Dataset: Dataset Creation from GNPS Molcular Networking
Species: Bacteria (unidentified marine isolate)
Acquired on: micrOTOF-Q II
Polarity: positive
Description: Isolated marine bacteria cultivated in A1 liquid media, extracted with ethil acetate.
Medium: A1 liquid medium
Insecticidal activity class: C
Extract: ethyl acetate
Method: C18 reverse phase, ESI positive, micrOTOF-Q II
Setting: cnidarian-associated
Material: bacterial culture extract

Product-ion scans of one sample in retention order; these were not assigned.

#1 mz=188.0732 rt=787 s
<m_z>90.0447 98.9542 102.0465 103.0423 104.0471 105.0340 106.0597 116.0552 117.0571 119.0451 121.0436 128.0491 129.0592 130.0662 133.0602 144.0789 148.0549 160.1024</m_z>
<rel>170 150 999 276 842 476 150 290 813 143 143 436 483 176 180 133 160 253</rel>

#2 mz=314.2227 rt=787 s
<m_z>105.0630 107.0837 109.0691 128.1380 130.0644 213.1239 245.0583 257.1311 266.0986 277.0528 280.1884 284.0785 295.1269 296.0837 298.1447 299.6803 312.1173 314.2209</m_z>
<rel>25 28 27 45 69 27 27 28 24 50 25 42 26 63 57 27 34 999</rel>

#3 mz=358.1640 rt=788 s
<m_z>91.0477 102.0420 103.0483 105.0624 106.0643 119.0473 132.0570 148.0560 163.0758 191.0629 305.1790 309.0477 311.1534 315.1805 324.2919 339.2013 340.1294 356.1773</m_z>
<rel>917 252 485 244 209 917 472 352 209 633 215 239 233 999 472 220 228 262</rel>

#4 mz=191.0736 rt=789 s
<m_z>90.0306 91.0474 92.0214 93.0474 94.0551 103.0576 105.0318 106.0203 106.0786 117.0583 119.0451 120.0568 121.0304 129.0374 130.0727 147.0414 150.0809 176.0361</m_z>
<rel>252 287 163 178 153 232 999 163 218 203 272 475 786 134 455 435 193 168</rel>

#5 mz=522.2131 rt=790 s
<m_z>137.0587 276.1226 288.0804 289.0918 295.0819 309.0876 313.1569 315.1720 323.1322 329.1434 344.0927 370.1552 435.1626 446.1758 461.2314 503.1906 519.3495 520.2731</m_z>
<rel>999 175 646 172 187 279 190 215 178 175 175 192 279 204 175 238 227 574</rel>

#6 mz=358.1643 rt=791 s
<m_z>91.0508 102.0416 103.0524 105.0514 106.0668 108.0557 118.0452 119.0488 120.0579 132.0492 133.0262 148.0587 163.0762 191.0664 287.1690 299.1473 356.2082 356.3310</m_z>
<rel>797 154 673 158 141 172 154 999 643 425 540 457 426 421 125 119 109 137</rel>

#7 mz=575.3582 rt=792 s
<m_z>95.0838 105.0665 107.0780 109.0966 110.0684 121.0980 265.1094 281.1850 283.1169 358.1629 377.2806 557.3499 558.1887 559.3185 560.3134 573.2195 573.3190 575.3534</m_z>
<rel>10 9 18 9 15 13 9 8 33 12 9 15 9 25 9 9 10 999</rel>

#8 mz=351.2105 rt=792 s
<m_z>103.0498 107.0473 113.0119 115.0469 130.0717 142.0480 227.2174 258.0325 263.0412 269.1323 297.2000 310.1503 314.2586 315.1891 332.1958 333.1414 335.1180 351.2109</m_z>
<rel>18 22 18 18 21 24 20 20 21 158 18 22 22 28 27 28 21 999</rel>

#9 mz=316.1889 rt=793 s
<m_z>93.0589 94.0622 103.0503 104.0597 105.0355 109.0706 115.0492 130.0592 159.0396 272.1355 282.1033 298.1141 299.1413 299.2397 300.0680 300.1601 314.2193 316.1889</m_z>
<rel>22 35 181 24 122 28 34 27 40 18 26 25 21 19 24 22 59 999</rel>

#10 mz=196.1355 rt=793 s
<m_z>95.0819 97.0741 98.0528 104.0539 105.0755 106.0581 107.0646 108.0014 109.0690 111.0658 117.0644 120.0340 121.0828 125.0580 126.9445 133.0633 146.0836 159.1098</m_z>
<rel>553 320 495 437 359 398 407 378 427 427 999 553 514 165 407 398 466 466</rel>

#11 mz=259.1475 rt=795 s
<m_z>91.0445 94.0598 103.0433 105.0619 107.0513 108.0915 109.0803 116.0625 117.0573 118.0557 124.0678 130.0633 135.0842 145.0896 148.0986 175.1485 187.1314 256.0913</m_z>
<rel>321 574 370 364 493 308 524 296 999 271 339 308 481 296 308 284 327 296</rel>

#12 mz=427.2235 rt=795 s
<m_z>105.0673 112.0692 118.0664 130.0661 132.0755 174.1329 253.0714 275.2053 325.1634 337.1441 355.2129 383.2453 393.1714 409.1846 411.2312 412.2498 425.2064 427.2289</m_z>
<rel>157 150 220 270 331 222 162 217 231 155 287 210 201 153 999 194 185 444</rel>

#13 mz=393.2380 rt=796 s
<m_z>91.0470 98.1009 105.0715 106.0616 115.0830 129.0713 131.0654 261.1423 277.0991 305.1534 320.1748 328.2353 331.1588 335.2139 336.2080 364.2027 376.2342 378.1496</m_z>
<rel>152 202 169 362 184 158 146 216 222 178 184 152 146 999 239 158 196 234</rel>

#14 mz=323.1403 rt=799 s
<m_z>95.0791 103.0504 104.0514 106.0633 108.0517 111.0513 120.0764 121.0659 130.0582 133.0545 161.1205 163.0274 278.1152 289.1732 295.1384 305.1258 321.1354 323.1415</m_z>
<rel>85 293 83 89 198 96 186 293 83 148 78 96 121 154 581 89 136 999</rel>

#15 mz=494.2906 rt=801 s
<m_z>105.0618 107.0901 109.1016 130.0560 271.1117 285.1019 293.0853 295.0899 299.0946 312.1065 324.1201 350.0839 364.1599 396.3187 414.3311 431.1433 492.1737 494.2940</m_z>
<rel>33 64 82 38 44 68 48 49 46 32 44 77 43 117 92 36 77 999</rel>

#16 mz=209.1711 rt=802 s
<m_z>92.0467 93.0588 94.0633 98.0553 105.0768 108.0968 109.0591 110.0390 114.0859 115.0474 121.0704 133.0759 134.0921 135.0863 138.1282 139.0506 153.0996 180.1156</m_z>
<rel>216 308 316 853 196 241 291 246 250 999 504 183 246 350 250 196 312 183</rel>

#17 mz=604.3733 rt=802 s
<m_z>243.1457 267.1936 287.1346 300.0726 301.1191 302.1129 317.1218 323.1293 325.2068 326.2025 347.1764 379.1373 398.0913 423.1241 586.2413 590.3576 602.2288 604.3648</m_z>
<rel>419 529 281 310 321 503 255 270 394 251 295 303 244 262 248 299 299 999</rel>

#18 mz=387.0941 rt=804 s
<m_z>270.0949 278.1034 285.0929 286.0830 296.0799 313.0862 329.1164 341.0894 342.0939 343.1206 359.1199 369.0826 370.1269 370.2645 371.1390 371.2481 385.2219 387.0955</m_z>
<rel>52 55 66 66 125 106 60 999 156 53 78 117 55 53 66 103 124 855</rel>

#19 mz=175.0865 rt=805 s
<m_z>89.0317 91.0733 92.0417 93.0557 95.0104 106.0560 109.0210 114.0354 115.0523 120.0405 121.0476 128.0587 132.0845</m_z>
<rel>111 148 192 229 355 152 159 155 104 999 155 137 100</rel>

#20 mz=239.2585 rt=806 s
<m_z>101.1046 102.1082 103.0604 105.0620 130.1582 157.1713 158.1685</m_z>
<rel>999 86 33 35 230 667 77</rel>

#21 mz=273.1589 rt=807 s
<m_z>91.0523 95.0620 103.1260 107.0498 108.0528 115.0479 117.0675 121.0753 122.0803 123.0882 136.0809 146.0991 151.0806 151.1308 159.0919 270.2598 270.3347 273.1551</m_z>
<rel>352 53 62 480 77 136 56 130 300 238 64 59 56 80 87 55 68 999</rel>

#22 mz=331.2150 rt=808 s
<m_z>91.0474 117.0675 118.0666 120.0778 134.0954 145.0873 260.1548 271.1122 273.2021 275.1474 286.1409 299.1524 301.1743 302.1654 304.1524 313.0964 329.1950 331.2143</m_z>
<rel>32 27 62 28 74 20 36 22 23 21 36 37 98 31 33 34 31 999</rel>

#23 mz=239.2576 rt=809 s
<m_z>101.1041 102.1103 130.1570 157.1697 158.1725 239.2583</m_z>
<rel>328 25 159 999 84 123</rel>

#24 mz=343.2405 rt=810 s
<m_z>105.0266 121.0284 125.0656 132.0431 149.0258 156.0742 261.1627 263.1570 281.1075 296.1328 297.1441 301.1423 302.0970 325.1328 327.1753 329.1964 341.1226 343.2390</m_z>
<rel>41 90 38 27 124 24 43 29 102 31 26 31 25 67 31 41 26 999</rel>

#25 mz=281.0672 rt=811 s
<m_z>90.9928 95.9818 103.0574 105.0834 106.0439 107.0562 115.0470 128.0483 129.0338 130.0667 130.1540 131.0455 158.0574 168.0756 263.0542 266.1302 273.1227 279.1205</m_z>
<rel>223 263 384 227 687 178 196 236 196 285 192 205 205 178 999 174 254 384</rel>

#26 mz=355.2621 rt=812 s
<m_z>91.0494 93.0641 95.0748 105.0649 107.0906 118.0598 119.0847 133.1013 147.1107 302.2198 310.1086 319.2352 327.0825 337.2556 338.2522 339.1461 353.2227 355.2622</m_z>
<rel>43 24 20 115 62 16 26 18 17 18 22 19 30 67 29 18 18 999</rel>

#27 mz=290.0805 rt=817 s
<m_z>105.0660 106.0695 120.0543 154.0658 179.0806 180.0829 204.0934 260.0673 261.0836 262.0857 263.0840 264.0780 273.0893 274.0883 288.1211 290.0806</m_z>
<rel>18 6 5 9 7 5 6 12 6 173 33 6 11 8 19 999</rel>

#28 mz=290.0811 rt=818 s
<m_z>95.0051 105.0671 130.0641 154.0640 204.0891 205.0987 233.0913 260.0688 262.0872 263.0894 273.0840 288.1245 290.0800</m_z>
<rel>5 14 6 10 11 7 9 17 202 44 6 13 999</rel>

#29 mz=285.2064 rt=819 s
<m_z>91.0487 92.0569 95.0824 99.0744 103.0484 104.0868 105.0705 107.0813 111.0738 115.0506 119.0827 130.0607 152.1112 174.1298 256.0901 266.1066 267.0735 267.1885</m_z>
<rel>351 144 343 199 407 157 454 999 175 213 319 659 157 151 149 144 125 183</rel>

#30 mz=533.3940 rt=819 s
<m_z>105.0601 130.0670 290.0757 319.2428 342.1334 343.1974 357.1642 371.1778 385.2216 479.3565 497.3670 498.3598 507.1588 515.3828 516.3765 517.2391 531.3214 533.3923</m_z>
<rel>47 64 81 72 53 62 46 60 47 249 231 63 47 999 376 51 65 931</rel>

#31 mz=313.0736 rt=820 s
<m_z>105.0523 110.0551 120.0856 121.0715 126.0934 144.0356 255.0606 266.1514 272.1705 277.2051 281.0759 294.1503 296.0772 298.0425 298.1987 300.0599 311.1582 313.0723</m_z>
<rel>47 33 31 54 30 30 33 32 32 29 36 34 31 241 44 31 44 999</rel>

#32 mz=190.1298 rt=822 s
<m_z>71.0842 91.0465 92.0430 93.0354 105.0271 106.0661 108.0521 110.0681 115.0461 117.0690 124.9079 128.1208 133.9185 134.0598 134.8779 145.1168 146.8685 150.0032</m_z>
<rel>135 300 135 255 188 608 263 315 218 586 83 270 90 999 53 45 135 173</rel>

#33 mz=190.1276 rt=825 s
<m_z>90.0081 91.1239 93.8758 103.0437 105.0506 106.0546 108.0578 116.0643 117.0524 130.0602 133.0778 134.0605 158.0918</m_z>
<rel>442 168 147 620 715 389 515 484 358 368 568 999 231</rel>

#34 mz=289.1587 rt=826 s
<m_z>95.0742 97.0553 103.0510 105.0710 109.0310 115.0509 116.0553 117.0703 121.0591 129.0589 130.0577 159.0757 262.0791 263.1871 271.2046 273.1434 287.1334 289.1573</m_z>
<rel>311 167 194 207 190 264 164 167 281 164 301 187 491 174 177 311 177 999</rel>

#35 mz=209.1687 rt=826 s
<m_z>94.0659 95.0582 97.0633 98.0520 106.0529 107.0685 109.0730 113.0358 115.0586 119.0495 121.0739 122.0832 123.1068 125.0681 134.0861 138.0401 140.0591 153.0999</m_z>
<rel>203 120 116 275 217 328 142 159 450 151 999 446 103 107 236 103 214 271</rel>

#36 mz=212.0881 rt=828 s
<m_z>98.0573 99.0606 107.0720 109.0831 111.0058 113.0383 114.0322 115.0519 116.0503 121.0753 122.0773 129.0425 132.0444 139.0617 140.0462 141.0500 166.0607 167.0562</m_z>
<rel>128 52 43 47 46 561 178 526 90 59 80 40 73 48 999 242 88 60</rel>

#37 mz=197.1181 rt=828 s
<m_z>89.0288 91.0528 93.0621 97.0232 99.0376 101.0153 107.0457 108.0503 109.0633 110.0754 111.0409 113.0642 117.0526 119.0830 123.1010 135.0891 153.0546 155.0578</m_z>
<rel>90 254 104 166 190 264 999 222 465 97 187 116 99 97 148 106 359 123</rel>

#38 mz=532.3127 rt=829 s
<m_z>270.1892 279.1092 285.0934 288.0815 321.1203 334.1689 335.1863 363.1821 369.2408 370.0799 395.1185 405.2552 433.2461 434.2438 435.2642 504.3104 513.1884 530.2537</m_z>
<rel>543 437 550 437 443 618 550 512 487 512 512 568 999 493 449 599 743 949</rel>

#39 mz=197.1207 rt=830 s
<m_z>91.0548 97.0644 98.0507 99.0383 101.0220 105.0662 107.0485 109.0692 111.0415 115.0491 122.0632 123.1069 125.0534 136.0482 139.0427 153.0553 154.0601 197.1186</m_z>
<rel>299 350 271 271 572 332 489 508 229 211 169 407 286 163 165 255 999 726</rel>

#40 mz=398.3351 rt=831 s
<m_z>98.0926 99.0936 126.1267 396.3253 398.3406</m_z>
<rel>104 11 6 9 999</rel>

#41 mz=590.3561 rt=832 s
<m_z>136.0762 263.1367 325.1929 326.0867 328.2198 362.2154 373.2607 376.1533 392.2146 411.1569 417.2066 427.2752 461.2834 563.3537 572.3542 588.2518 588.3839 590.3532</m_z>
<rel>111 60 74 69 112 190 81 57 57 58 66 89 101 61 56 70 61 999</rel>

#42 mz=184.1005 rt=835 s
<m_z>92.8676 97.0381 106.0593 107.0588 108.0787 113.1126 117.9645 118.9622 119.1353 131.0598 136.0637 139.0804 152.0835 166.8810</m_z>
<rel>109 187 195 999 414 55 219 62 70 242 398 281 250 156</rel>

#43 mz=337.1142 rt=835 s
<m_z>103.0525 117.0606 118.0582 122.0766 123.1269 126.0703 132.0882 134.0513 143.0765 261.2694 268.0944 289.1446 294.1172 301.1583 309.1073 317.2238 319.2251 320.1534</m_z>
<rel>890 682 999 702 494 514 534 672 682 504 860 593 623 574 593 504 722 712</rel>

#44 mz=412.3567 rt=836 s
<m_z>98.0926 107.0850 112.1105 113.1160 120.0362 139.0695 265.0862 283.1165 290.1164 317.1789 323.1743 332.1392 371.2140 377.1006 382.3233 396.3286 410.2892 412.3551</m_z>
<rel>17 8 55 9 7 7 8 9 7 11 9 9 8 8 10 7 13 999</rel>

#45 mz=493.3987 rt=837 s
<m_z>91.0536 102.0858 109.1166 278.1341 330.1306 335.2147 341.1938 439.3545 452.1663 457.3769 458.3781 462.2531 474.1335 475.3872 476.2576 476.3941 477.2451 491.2886</m_z>
<rel>89 183 66 68 72 66 89 159 89 466 90 84 65 999 91 298 68 193</rel>

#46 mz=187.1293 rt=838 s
<m_z>89.0152 95.0797 99.0186 102.0403 103.0499 106.0541 108.0949 112.0260 115.0526 116.0536 117.0816 118.0617 128.0638 135.0543 141.0707 142.0652 159.1079 174.1662</m_z>
<rel>373 626 637 933 615 494 439 615 944 450 999 527 395 351 373 494 560 439</rel>

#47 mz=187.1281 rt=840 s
<m_z>91.0613 92.0504 94.0573 102.0435 104.0431 105.0559 115.0458 116.0555 117.0546 125.0346 126.0328 128.0433 134.0147 143.0742 145.0952 147.0727 152.0621 161.0358</m_z>
<rel>366 355 289 411 433 411 477 721 355 200 466 522 244 999 377 355 500 389</rel>

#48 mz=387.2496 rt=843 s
<m_z>105.0754 300.2001 315.1846 317.2098 327.1817 333.2100 341.1985 351.2214 352.2432 353.1540 353.2438 354.1676 355.1774 369.2142 370.2020 371.2226 372.2052 385.2312</m_z>
<rel>180 183 222 180 198 196 291 277 183 282 183 484 628 348 999 821 330 533</rel>

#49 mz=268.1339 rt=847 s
<m_z>91.0496 93.0629 94.0665 102.0374 103.0507 104.0551 121.0611 122.0686 131.0474 132.0462</m_z>
<rel>84 31 21 36 999 70 337 46 256 36</rel>

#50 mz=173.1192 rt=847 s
<m_z>94.0727 103.0556 109.0980 112.0196 117.0998 119.0442 126.0371 127.0491 129.0720 130.1578 131.1618 156.1365</m_z>
<rel>105 871 338 300 346 225 248 285 255 999 376 270</rel>

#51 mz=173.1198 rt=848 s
<m_z>91.0500 103.0476 104.0477 112.0115 115.0488 117.1547 118.0884 121.0263 130.1555 131.1645 133.0628 134.0610 142.0609</m_z>
<rel>318 728 336 373 401 47 159 299 999 355 401 364 373</rel>

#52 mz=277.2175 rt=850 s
<m_z>91.0493 93.0599 95.0812 97.0591 105.0641 106.0719 107.0751 113.0391 119.0799 133.0542 134.0728 136.0796 144.0963 165.0684 259.1547 262.1468 263.1041 270.1459</m_z>
<rel>999 457 602 445 818 529 469 433 939 662 517 553 517 433 469 337 325 397</rel>

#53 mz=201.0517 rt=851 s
<m_z>89.0358 102.0434 103.0504 104.0520 113.0389 114.0427 115.0533 116.0502 117.0553 128.0506 129.0534 130.0639 131.0666 132.0565 140.0419 141.0557 155.0594 174.0326</m_z>
<rel>72 341 658 59 90 57 794 145 116 181 286 999 61 56 97 104 98 79</rel>

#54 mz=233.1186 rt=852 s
<m_z>92.0451 109.0094 110.0098 111.0038 118.0487 120.0424 124.0204 125.0231 151.0314 152.0352</m_z>
<rel>41 999 50 21 137 37 302 35 626 51</rel>

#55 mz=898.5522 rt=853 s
<m_z>109.0508 301.0582 371.1174 407.2434 540.1976 546.3154 568.3027 569.3054 570.3143 571.3026 572.2098 583.2598 622.1861 649.8276 682.3002 718.3195 739.2178 772.2775</m_z>
<rel>56 67 89 62 59 79 999 998 539 270 76 60 60 62 57 59 62 67</rel>

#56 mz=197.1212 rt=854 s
<m_z>91.0481 93.0672 95.0678 96.0507 97.0582 103.0522 105.0676 107.0479 108.0511 109.0628 110.0477 111.0402 113.0243 114.0220 123.0473 125.0538 137.0726 154.0724</m_z>
<rel>292 99 109 165 134 115 254 370 410 441 135 487 577 175 999 113 132 130</rel>

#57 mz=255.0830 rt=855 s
<m_z>113.0329 115.0415 117.0556 118.0581 127.0522 128.0508 129.0493 130.0606 140.0535 146.0576 153.0556 154.0648 155.0607 181.0805 182.0840 209.0692 227.0786 228.0799</m_z>
<rel>89 86 202 66 342 800 121 168 170 222 142 999 572 142 72 66 340 78</rel>

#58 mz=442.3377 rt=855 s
<m_z>117.0887 130.0691 265.1653 282.1244 285.2151 291.2087 296.1497 314.1560 316.1916 337.1600 367.2421 371.2487 383.1225 423.2440 424.2550 425.3098 426.3134 440.2865</m_z>
<rel>564 125 102 139 112 254 119 107 122 193 185 160 122 290 109 999 168 101</rel>

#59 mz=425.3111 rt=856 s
<m_z>105.0647 117.0858 118.0653 269.2003 335.2368 336.2430 352.2580 353.2620 355.2479 370.2688 371.2637 372.2677 380.1005 388.2803 389.2740 391.2851 406.2921 410.2017</m_z>
<rel>240 128 156 159 579 149 319 266 169 999 516 148 105 131 138 116 332 120</rel>

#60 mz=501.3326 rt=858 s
<m_z>105.0324 133.0849 273.1478 277.1719 287.1111 291.1932 311.1235 317.1608 325.1354 353.2318 356.1114 372.2218 400.1814 423.2054 466.1964 481.1079 485.2662 499.2696</m_z>
<rel>745 627 727 627 599 627 572 763 745 545 663 554 808 590 635 999 572 854</rel>

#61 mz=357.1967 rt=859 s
<m_z>101.9999 103.0520 105.0652 107.0493 121.0619 136.0495 143.0929 193.0554 254.1346 275.1202 277.2077 290.1275 293.1902 295.0745 323.1763 339.1401 355.1979 357.2009</m_z>
<rel>45 69 70 76 60 46 53 59 65 230 56 46 54 59 67 53 138 999</rel>

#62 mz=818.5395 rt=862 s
<m_z>328.1576 353.2354 369.2154 408.3094 412.2831 413.0975 413.2303 430.2979 466.3223 488.2950 489.2988 490.2962 491.1736 511.3238 512.1788 633.8864 654.2536 803.2592</m_z>
<rel>32 35 25 61 35 30 37 60 37 999 852 172 37 26 25 27 25 25</rel>

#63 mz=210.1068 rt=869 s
<m_z>89.0358 90.0395 98.0558 102.0436 103.0530 109.0426 114.0399 115.0529 116.0481 117.0587 118.0556 128.0542 140.0508 141.0601 142.0593 143.0556 167.0672 168.0692</m_z>
<rel>73 33 42 21 49 23 102 999 250 284 36 87 82 65 143 33 28 21</rel>

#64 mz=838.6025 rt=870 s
<m_z>270.0376 315.0814 373.2896 399.1415 407.1745 408.3118 415.1353 425.3036 427.2660 430.2897 431.1381 431.2925 432.1744 432.2984 433.1819 434.1913 435.1640 838.5986</m_z>
<rel>37 37 54 47 42 88 42 51 61 618 52 999 97 493 152 90 82 227</rel>

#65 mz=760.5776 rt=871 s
<m_z>299.2356 317.2444 336.1263 337.2506 338.2502 351.2093 352.2134 353.2301 354.2610 355.2299 369.2388 372.2851 373.2808 390.2993 408.3102 409.3107 430.2933 431.2946</m_z>
<rel>42 73 50 124 56 999 371 473 275 116 49 117 95 67 567 135 894 284</rel>

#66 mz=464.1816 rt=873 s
<m_z>95.0471 105.0302 121.0612 123.0400 130.0619 181.0515 284.1393 285.1424 296.1399 297.1399 300.1649 337.2555 338.0971 347.2020 412.2805 421.2339 430.3057 462.2557</m_z>
<rel>149 61 66 71 205 144 999 202 489 181 65 64 68 59 174 211 67 85</rel>

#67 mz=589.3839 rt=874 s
<m_z>109.0950 132.0438 302.1995 307.1901 310.0813 315.1361 319.1036 341.2056 353.2072 370.2831 383.2082 397.2351 408.1487 447.2878 539.3899 546.3180 586.3665 587.3773</m_z>
<rel>657 861 629 999 574 592 583 611 685 639 796 685 851 694 824 574 648 916</rel>

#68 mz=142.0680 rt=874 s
<m_z>112.0160 113.0426 113.9573 114.0368</m_z>
<rel>999 349 223 388</rel>

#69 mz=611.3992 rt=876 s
<m_z>121.0908 133.0834 277.1172 283.1411 283.2319 306.1177 328.1446 333.2073 359.2416 395.2918 413.2996 415.2596 424.1985 453.7989 515.3796 578.1194 591.3610 609.3843</m_z>
<rel>576 691 561 999 476 661 768 530 638 476 853 469 622 538 630 515 561 553</rel>

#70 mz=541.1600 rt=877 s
<m_z>273.1505 286.1474 330.1221 333.2111 371.2553 373.2657 375.0566 387.2879 407.0929 408.2028 411.1816 427.1641 481.2488 521.2070 523.2837 524.2431 538.2201 539.3248</m_z>
<rel>461 999 616 439 609 468 411 425 482 453 567 949 475 631 418 659 510 992</rel>

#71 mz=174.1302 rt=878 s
<m_z>89.0338 90.9910 91.0504 92.0399 95.0199 102.0462 104.0539 115.0539 117.0776 119.0696 127.0518 129.0701 130.0611 131.0673 146.0949 156.0726 157.0928</m_z>
<rel>489 119 999 445 250 706 423 640 141 478 293 87 695 391 565 109 315</rel>

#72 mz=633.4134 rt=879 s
<m_z>288.1094 289.1527 295.1845 307.1771 309.1957 331.1805 349.1306 351.2225 352.2222 369.2137 409.2770 412.1402 420.1411 441.1671 547.3562 630.2814 631.1462 631.3597</m_z>
<rel>583 700 603 833 576 479 506 513 444 721 444 576 465 638 534 881 590 999</rel>

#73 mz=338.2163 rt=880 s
<m_z>93.0580 103.0483 105.0655 106.0615 107.0537 117.0584 118.0597 129.0720 130.0651 131.0641 132.0787 144.0761 146.1018 157.1008 174.1338 281.1745 322.1402 336.1656</m_z>
<rel>141 284 320 449 161 167 803 215 187 183 919 401 179 163 463 564 147 999</rel>

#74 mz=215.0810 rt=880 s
<m_z>89.0311 95.0562 99.0621 102.0338 103.0482 104.0539 107.0520 114.0421 115.0463 117.0596 118.0482 120.0379 121.0524 126.0907 128.0812 130.0655 131.0598 134.0604</m_z>
<rel>153 68 70 55 250 126 106 153 161 138 67 92 104 71 54 999 263 73</rel>
